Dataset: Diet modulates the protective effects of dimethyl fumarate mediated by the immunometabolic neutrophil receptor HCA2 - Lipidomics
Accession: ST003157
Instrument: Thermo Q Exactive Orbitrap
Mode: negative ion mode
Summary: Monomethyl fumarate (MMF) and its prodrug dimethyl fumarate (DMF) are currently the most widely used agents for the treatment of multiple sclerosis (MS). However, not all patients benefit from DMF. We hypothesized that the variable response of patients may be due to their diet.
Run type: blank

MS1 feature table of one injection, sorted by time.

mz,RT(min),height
987.799,25.74,2.7e4
896.837,25.74,2.6e4
808.880,25.74,2.4e4
784.572,25.74,2.3e4
929.337,25.74,1.9e4
496.949,25.77,2.3e4
963.329,25.77,1.9e4
799.823,25.77,1.8e4
1012.837,25.79,2.4e4
662.418,25.79,2.1e4
790.522,25.79,2.1e4
1114.736,25.79,2.0e4
688.430,25.79,1.9e4
1223.025,25.81,2.8e4
1361.175,25.81,2.3e4
1476.725,25.81,2.2e4
701.445,25.81,2.0e4
767.362,25.84,2.3e4
595.860,25.84,2.1e4
867.811,25.84,1.8e4
1042.808,25.86,2.3e4
634.889,25.90,2.6e4
1180.807,25.90,2.6e4
672.907,25.92,2.6e4
902.350,25.92,2.3e4
783.835,25.92,2.2e4
353.200,25.92,1.9e4
668.842,25.92,1.8e4
1168.785,25.94,2.5e4
1100.799,25.94,2.3e4
1123.770,25.94,2.2e4
674.885,25.94,1.9e4
923.822,25.97,3.0e4
1283.789,25.97,2.6e4
827.354,25.97,2.2e4
827.586,25.97,2.1e4
1022.795,25.97,2.0e4
1192.755,25.99,2.4e4
519.150,25.99,2.0e4
639.858,25.99,1.9e4
1134.795,26.01,3.0e4
1038.816,26.01,2.6e4
740.894,26.01,2.3e4
944.854,26.01,2.1e4
790.521,26.01,2.0e4
725.853,26.03,2.8e4
889.828,26.03,2.6e4
1206.770,26.03,2.4e4
855.617,26.03,2.1e4
1124.768,26.06,3.3e4
1070.795,26.06,3.1e4
1299.776,26.06,2.4e4
1001.816,26.06,2.2e4
799.823,26.06,2.1e4
488.829,26.06,1.8e4
1147.815,26.08,3.4e4
562.899,26.08,2.5e4
1364.790,26.08,2.3e4
1417.240,26.08,2.3e4
1106.800,26.08,2.3e4
1286.772,26.08,2.3e4
1112.823,26.08,2.2e4
1269.054,26.08,2.2e4
889.602,26.08,2.1e4
944.662,26.08,1.9e4
1136.925,26.10,5.6e4
1210.992,26.10,4.2e4
925.821,26.10,2.7e4
1554.736,26.13,3.3e4
1540.720,26.13,3.1e4
783.836,26.13,2.8e4
1231.789,26.13,2.4e4
970.339,26.13,2.4e4
876.868,26.13,2.0e4
1004.330,26.13,2.0e4
724.840,26.13,1.9e4
1462.712,26.15,2.7e4
1241.784,26.15,2.4e4
1389.207,26.15,2.0e4
767.868,26.15,1.8e4
1032.813,26.17,2.6e4
1217.778,26.17,2.3e4
496.949,26.19,1.8e4
872.617,26.22,2.6e4
619.772,26.22,2.6e4
966.739,26.22,2.4e4
551.785,26.22,2.1e4
566.130,26.22,2.1e4
605.757,26.22,2.0e4
566.901,26.24,3.3e4
646.941,26.24,2.8e4
702.876,26.26,3.5e4
770.863,26.26,2.6e4
838.851,26.26,1.8e4
1390.210,26.28,2.5e4
595.423,26.28,1.8e4
974.822,26.31,2.2e4
984.842,26.31,2.1e4
1421.739,26.33,2.5e4
1202.785,26.33,2.4e4
